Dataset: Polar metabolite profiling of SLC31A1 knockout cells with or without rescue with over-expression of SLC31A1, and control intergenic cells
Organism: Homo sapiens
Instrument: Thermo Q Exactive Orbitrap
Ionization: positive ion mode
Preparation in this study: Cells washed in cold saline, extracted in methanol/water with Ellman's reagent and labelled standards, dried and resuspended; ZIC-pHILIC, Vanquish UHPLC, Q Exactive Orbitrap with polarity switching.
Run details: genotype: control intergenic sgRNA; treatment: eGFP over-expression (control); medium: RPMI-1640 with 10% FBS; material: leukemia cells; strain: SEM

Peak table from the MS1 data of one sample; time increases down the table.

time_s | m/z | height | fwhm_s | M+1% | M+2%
1070 | 442.875 | 2.7e5 | 25 | - | -
1070 | 887.270 | 2.6e5 | 13 | - | -
1070 | 84.970 | 2.6e5 | 21 | - | -
1070 | 77.643 | 2.6e5 | 21 | - | -
1070 | 80.085 | 2.5e5 | 17 | - | -
1070 | 80.084 | 2.2e5 | 19 | - | -
1070 | 70.753 | 2.2e5 | 25 | - | -
1070 | 84.081 | 2.1e5 | 32 | - | -
1072 | 932.704 | 2.0e6 | 21 | - | -
1072 | 866.727 | 1.7e6 | 19 | - | -
1072 | 605.792 | 1.5e6 | 16 | - | -
1072 | 248.931 | 1.4e6 | 25 | - | -
1072 | 464.858 | 1.3e6 | 19 | - | -
1072 | 793.767 | 1.1e6 | 14 | - | -
1072 | 678.770 | 1.0e6 | 14 | - | -
1072 | 791.794 | 1.0e6 | 16 | - | -
1072 | 729.794 | 9.7e5 | 17 | - | -
1072 | 875.776 | 9.4e5 | 19 | - | -
1072 | 625.787 | 9.2e5 | 17 | - | -
1072 | 645.811 | 8.5e5 | 16 | - | -
1072 | 844.724 | 8.4e5 | 21 | - | -
1072 | 835.757 | 7.8e5 | 19 | - | -
1072 | 853.794 | 7.5e5 | 14 | - | -
1072 | 886.766 | 7.4e5 | 21 | - | -
1072 | 917.767 | 6.9e5 | 11 | - | -
1072 | 302.905 | 6.5e5 | 25 | - | -
1072 | 888.740 | 6.5e5 | 19 | - | -
1072 | 859.713 | 6.1e5 | 10 | - | -
1072 | 972.721 | 5.7e5 | 21 | - | -
1072 | 769.812 | 5.6e5 | 14 | - | -
1072 | 689.775 | 5.3e5 | 14 | - | -
1072 | 510.851 | 4.7e5 | 22 | - | -
1072 | 919.739 | 4.6e5 | 24 | - | -
1072 | 753.748 | 4.3e5 | 17 | - | -
1072 | 342.897 | 4.2e5 | 25 | - | -
1072 | 805.260 | 3.4e5 | 11 | 153 | -
1072 | 357.908 | 3.3e5 | 24 | - | -
1072 | 647.782 | 3.2e5 | 8 | - | -
1072 | 678.814 | 3.0e5 | 19 | - | -
1072 | 856.269 | 2.8e5 | 16 | - | -
1072 | 89.417 | 2.7e5 | 16 | - | -
1072 | 803.287 | 2.6e5 | 19 | - | -
1072 | 77.640 | 2.5e5 | 21 | - | -
1072 | 75.200 | 2.5e5 | 17 | - | -
1072 | 466.887 | 2.4e5 | 8 | - | -
1072 | 84.969 | 2.3e5 | 22 | - | -
1072 | 878.251 | 2.3e5 | 16 | - | -
1072 | 77.639 | 2.2e5 | 19 | - | -
1072 | 91.858 | 2.2e5 | 16 | - | -
1072 | 514.833 | 2.1e5 | 25 | - | -
1072 | 75.200 | 2.1e5 | 21 | - | -
1072 | 677.313 | 2.0e5 | 13 | - | -
1072 | 91.736 | 1.8e5 | 29 | - | -
1072 | 72.757 | 1.5e5 | 14 | - | -
1072 | 82.527 | 1.3e5 | 13 | - | -
1074 | 128.960 | 2.1e6 | 16 | - | -
1074 | 342.886 | 1.6e6 | 27 | - | -
1074 | 848.721 | 1.4e6 | 22 | - | -
1074 | 976.668 | 1.2e6 | 17 | - | -
1074 | 274.922 | 1.1e6 | 19 | - | -
1074 | 813.776 | 8.7e5 | 24 | - | -
1074 | 751.775 | 8.0e5 | 21 | - | -
1074 | 234.927 | 7.6e5 | 30 | - | -
1074 | 102.974 | 7.6e5 | 22 | - | -
1074 | 762.767 | 6.5e5 | 14 | - | -
1074 | 773.757 | 6.4e5 | 11 | - | -
1074 | 908.748 | 6.2e5 | 14 | - | -
1074 | 504.849 | 5.8e5 | 21 | - | -
1074 | 317.916 | 5.7e5 | 22 | - | -
1074 | 340.903 | 5.3e5 | 21 | - | -
1074 | 877.748 | 5.2e5 | 19 | - | -
1074 | 778.830 | 4.3e5 | 19 | - | -
1074 | 727.821 | 4.2e5 | 17 | - | -
1074 | 623.829 | 3.6e5 | 24 | - | -
1074 | 527.886 | 3.2e5 | 13 | - | -
1074 | 73.195 | 3.1e5 | 24 | - | -
1074 | 899.730 | 2.7e5 | 14 | - | -
1074 | 876.279 | 2.2e5 | 14 | - | -
1074 | 226.905 | 2.1e5 | 22 | - | -
1074 | 89.415 | 1.8e5 | 17 | - | -
1074 | 86.973 | 1.8e5 | 17 | - | -
1074 | 72.758 | 1.6e5 | 16 | - | -
1075 | 105.042 | 1.5e6 | 25 | - | -
1075 | 128.992 | 1.3e6 | 25 | - | -
1075 | 884.794 | 1.2e6 | 24 | - | -
1075 | 833.785 | 1.1e6 | 19 | - | -
1075 | 941.721 | 6.3e5 | 14 | - | -
1075 | 897.758 | 6.2e5 | 21 | - | -
1075 | 561.829 | 6.1e5 | 21 | - | -
1075 | 128.970 | 5.9e5 | 29 | - | -
1075 | 571.850 | 5.5e5 | 25 | 53 | -
1075 | 625.804 | 5.4e5 | 5 | - | -
1075 | 948.767 | 4.9e5 | 14 | - | -
1075 | 655.832 | 4.7e5 | 24 | 57 | -
1075 | 581.838 | 4.4e5 | 16 | - | -
1075 | 888.709 | 4.3e5 | 21 | - | -
1075 | 550.837 | 4.1e5 | 19 | - | -
1075 | 466.842 | 3.9e5 | 14 | - | -
1075 | 463.873 | 3.6e5 | 17 | - | -
1075 | 806.729 | 3.6e5 | 19 | - | -
1075 | 739.814 | 3.1e5 | 22 | - | -
1075 | 275.032 | 2.5e5 | 29 | - | -
1075 | 128.793 | 2.0e5 | 30 | - | -
1077 | 526.831 | 2.0e6 | 24 | - | -
1077 | 910.723 | 1.3e6 | 22 | - | -
1077 | 749.802 | 1.2e6 | 19 | - | -
1077 | 802.784 | 1.1e6 | 19 | - | -
1077 | 634.820 | 8.7e5 | 16 | - | -
1077 | 694.848 | 8.5e5 | 22 | - | -
1077 | 707.812 | 7.7e5 | 16 | - | -
1077 | 765.742 | 7.5e5 | 22 | - | -
1077 | 583.811 | 7.4e5 | 21 | - | -
1077 | 699.797 | 7.3e5 | 17 | 45 | -
1077 | 509.850 | 7.3e5 | 24 | - | -
1077 | 866.762 | 7.2e5 | 22 | - | -
1077 | 687.802 | 7.2e5 | 19 | - | -
1077 | 128.966 | 7.1e5 | 16 | - | -
1077 | 677.814 | 6.8e5 | 17 | - | -
1077 | 795.739 | 6.1e5 | 17 | - | -
1077 | 696.820 | 5.3e5 | 16 | - | -
1077 | 519.838 | 5.1e5 | 19 | - | -
1077 | 939.749 | 4.9e5 | 21 | - | -
1077 | 380.855 | 4.2e5 | 14 | - | -
1077 | 616.815 | 4.0e5 | 22 | - | -
1077 | 929.761 | 3.9e5 | 16 | - | -
1077 | 465.886 | 3.9e5 | 24 | - | -
1077 | 943.689 | 3.6e5 | 16 | - | -
1077 | 236.933 | 3.5e5 | 25 | - | -
1077 | 499.828 | 3.2e5 | 24 | - | -
1077 | 806.763 | 3.0e5 | 16 | - | -
1077 | 504.807 | 3.0e5 | 33 | - | -
1077 | 549.868 | 2.8e5 | 21 | - | -
1077 | 86.974 | 2.3e5 | 10 | - | -
1077 | 77.642 | 2.3e5 | 22 | - | -
1077 | 951.239 | 2.2e5 | 13 | - | -
1078 | 488.843 | 1.3e6 | 22 | - | -
1078 | 594.804 | 1.1e6 | 21 | - | -
1078 | 667.793 | 1.0e6 | 19 | - | -
1078 | 128.963 | 6.8e5 | 22 | - | -
1078 | 128.943 | 6.2e5 | 24 | - | -
1078 | 722.779 | 4.4e5 | 21 | - | -
1078 | 408.870 | 3.9e5 | 29 | - | -
1078 | 731.753 | 3.8e5 | 17 | - | -
1078 | 253.931 | 3.7e5 | 21 | - | -
1078 | 168.953 | 3.6e5 | 30 | - | -
1078 | 360.897 | 2.9e5 | 19 | - | -
1078 | 234.823 | 2.9e5 | 21 | - | -
1080 | 142.967 | 6.4e5 | 27 | - | -
1080 | 784.741 | 4.3e5 | 13 | - | -
1082 | 128.961 | 1.0e6 | 25 | - | -
1082 | 209.972 | 4.6e5 | 29 | - | -
1082 | 297.921 | 3.5e5 | 29 | - | -
1082 | 86.909 | 2.9e5 | 14 | - | -
1082 | 128.920 | 1.9e5 | 14 | - | -
1083 | 84.911 | 5.7e5 | 13 | - | -
1086 | 186.944 | 2.2e5 | 18 | - | -
1086 | 292.908 | 1.7e5 | 14 | - | -
1088 | 608.777 | 1.3e6 | 10 | - | -
1088 | 674.749 | 1.2e6 | 10 | - | -
1088 | 630.785 | 7.8e5 | 11 | - | -
1088 | 652.767 | 7.1e5 | 10 | - | -
1088 | 670.803 | 5.9e5 | 8 | - | -
1088 | 780.713 | 5.5e5 | 10 | - | -
1088 | 736.749 | 5.4e5 | 13 | - | -
1088 | 714.741 | 4.7e5 | 11 | - | -
1088 | 692.785 | 4.6e5 | 10 | - | -
1088 | 228.006 | 4.2e5 | 11 | - | -
1088 | 820.733 | 3.9e5 | 8 | - | -
1088 | 758.731 | 3.3e5 | 11 | - | -
1088 | 798.749 | 3.3e5 | 10 | - | -
1088 | 842.714 | 3.0e5 | 11 | - | -
1088 | 754.786 | 2.2e5 | 6 | - | -
1088 | 484.895 | 1.8e5 | 10 | - | -
1090 | 436.841 | 1.5e6 | 10 | - | -
1090 | 546.803 | 9.6e5 | 11 | - | -
1090 | 524.821 | 9.4e5 | 10 | - | -
1090 | 608.803 | 7.2e5 | 10 | - | -
1090 | 586.821 | 6.4e5 | 10 | - | -
1090 | 714.768 | 5.0e5 | 11 | - | -
1090 | 564.839 | 4.4e5 | 8 | - | -
1090 | 648.821 | 2.9e5 | 8 | - | -
1090 | 370.869 | 2.5e5 | 11 | - | -
1090 | 732.804 | 2.4e5 | 10 | - | -
1090 | 752.723 | 2.3e5 | 6 | - | -
1090 | 730.714 | 1.8e5 | 6 | - | -
1090 | 776.768 | 1.8e5 | 8 | - | -
1090 | 814.723 | 1.5e5 | 6 | - | -
1090 | 226.936 | 1.4e5 | 13 | - | -
1091 | 418.857 | 2.0e6 | 11 | 6 | -
1091 | 440.839 | 1.5e6 | 11 | - | -
1091 | 502.839 | 8.2e5 | 11 | - | -
1091 | 480.857 | 7.8e5 | 11 | - | -
1091 | 374.866 | 5.0e5 | 11 | - | -
1091 | 690.723 | 4.7e5 | 8 | - | -
1091 | 542.857 | 4.6e5 | 11 | - | -
1091 | 668.741 | 3.4e5 | 10 | - | -
1091 | 336.872 | 2.1e5 | 10 | - | -
1091 | 730.742 | 2.0e5 | 8 | - | -
1091 | 520.785 | 1.8e5 | 6 | - | -
1091 | 586.757 | 1.5e5 | 6 | - | -
